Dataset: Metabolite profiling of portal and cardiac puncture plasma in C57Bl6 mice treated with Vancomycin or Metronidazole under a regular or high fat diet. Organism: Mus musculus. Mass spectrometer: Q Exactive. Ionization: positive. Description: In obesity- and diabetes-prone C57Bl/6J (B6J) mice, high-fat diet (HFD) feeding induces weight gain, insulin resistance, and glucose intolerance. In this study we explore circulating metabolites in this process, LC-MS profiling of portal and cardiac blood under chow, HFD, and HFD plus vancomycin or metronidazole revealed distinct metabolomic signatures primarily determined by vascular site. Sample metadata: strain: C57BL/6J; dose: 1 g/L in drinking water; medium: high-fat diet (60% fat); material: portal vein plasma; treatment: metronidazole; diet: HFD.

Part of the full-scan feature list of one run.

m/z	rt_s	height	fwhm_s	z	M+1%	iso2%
704.516	408	1.7e5	3	1	51	-
102.127	408	7.0e5	2	-	-	-
75.099	408	3.0e5	2	-	-	-
720.584	408	1.6e6	4	1	43	12
174.136	408	1.6e6	1	-	-	-
648.375	409	1.4e6	4	1	27	9
706.532	409	1.4e6	3	1	46	12
88.075	409	4.4e5	3	-	-	-
301.283	409	4.3e5	3	1	20	-
371.324	409	2.6e5	3	-	-	-
391.281	409	1.9e5	10	1	13	-
369.283	409	1.6e5	2	-	-	-
128.130	409	5.7e5	1	-	-	-
240.179	409	1.8e5	10	-	-	-
171.184	409	4.1e5	12	1	15	-
246.077	409	1.6e5	9	-	-	-
102.127	409	9.2e5	2	-	-	-
347.140	409	6.3e5	4	1	22	-
151.096	409	3.3e5	13	-	-	-
176.070	409	2.4e5	3	-	-	-
396.308	409	1.9e5	4	-	-	-
191.080	410	6.9e5	4	1	16	-
193.096	410	6.5e5	3	1	13	-
272.206	410	6.0e5	3	1	12	-
213.062	410	5.9e5	3	1	14	-
653.330	410	2.4e5	5	-	-	-
135.101	410	2.4e5	12	-	-	-
252.180	410	1.9e5	3	-	-	-
250.178	410	1.7e5	3	-	-	-
369.122	410	3.0e5	3	-	-	-
141.000	410	2.8e5	8	-	-	-
393.306	410	2.1e5	3	1	25	-
144.981	410	9.6e5	4	1	6	57
149.059	410	4.9e5	3	1	11	-
118.064	410	2.1e5	12	-	-	-
221.091	411	4.9e5	4	1	13	-
131.048	411	3.5e5	3	1	11	-
167.083	411	2.4e5	3	1	11	-
190.085	411	2.4e5	3	-	-	-
397.108	411	1.6e5	3	-	-	-
114.066	411	2.0e5	9	-	-	-
210.049	411	1.8e6	3	1	9	-
188.067	411	1.9e5	3	-	-	-
172.123	411	1.7e5	3	-	-	-
218.099	412	1.2e6	3	1	9	-
127.124	412	1.0e6	3	-	-	-
101.070	412	7.1e5	6	-	-	-
776.573	412	2.6e5	3	1	42	20
157.109	412	2.1e5	3	-	-	-
405.158	412	1.6e5	2	-	-	-
372.308	412	8.6e5	3	-	-	-
130.158	412	5.2e5	4	-	-	-
239.147	412	2.0e5	10	-	-	-
196.117	412	1.7e5	3	-	-	-
370.292	412	7.1e5	3	1	24	-
171.148	413	7.2e5	6	-	-	-
373.312	413	1.8e5	3	1	9	-
86.096	413	2.0e5	1	-	-	-
116.143	413	1.7e5	5	-	-	-
88.112	413	4.9e5	4	1	8	-
130.097	413	4.9e5	2	-	-	-
130.097	414	6.5e5	2	1	5	-
83.060	414	3.3e5	11	-	-	-
167.153	414	3.2e5	13	-	-	-
427.300	414	2.6e5	11	-	-	-
173.200	414	2.5e5	11	1	13	-
146.164	414	2.4e5	6	-	-	-
87.055	414	1.6e5	9	-	-	-
102.127	414	1.2e6	6	-	-	-
128.081	414	6.9e5	1	-	-	-
143.154	414	3.5e5	12	-	-	-
139.122	414	2.1e5	10	-	-	-
101.070	414	9.0e5	3	1	6	-
130.086	414	2.0e5	5	-	-	-
173.078	415	4.2e5	5	-	-	-
286.222	415	4.2e5	3	1	15	-
72.080	415	2.5e5	2	-	-	-
145.169	415	2.4e5	11	-	-	-
124.086	415	3.5e5	10	1	7	-
128.081	415	9.1e5	2	1	6	-
158.153	416	4.2e5	3	-	-	-
347.296	416	8.0e5	2	-	-	-
155.010	416	5.5e5	4	-	-	-
368.277	416	1.8e5	3	-	-	-
229.201	416	1.8e5	4	-	-	-
74.060	417	3.0e5	4	-	-	-
276.124	417	1.6e5	3	-	-	-
348.300	417	1.5e5	2	-	-	-
111.091	417	1.7e5	7	-	-	-
123.043	417	3.0e5	3	-	-	-
274.095	417	2.7e5	3	-	-	-
261.129	418	2.7e5	3	-	-	-
73.084	418	2.6e5	1	-	-	-
136.075	418	1.7e6	3	1	12	-
226.043	418	1.4e6	3	1	11	-
187.021	418	2.6e5	11	-	-	-
100.075	418	2.3e5	12	-	-	-
147.043	418	1.9e5	3	-	-	-
150.127	418	1.8e6	3	1	12	-
154.122	418	4.8e5	3	-	-	-
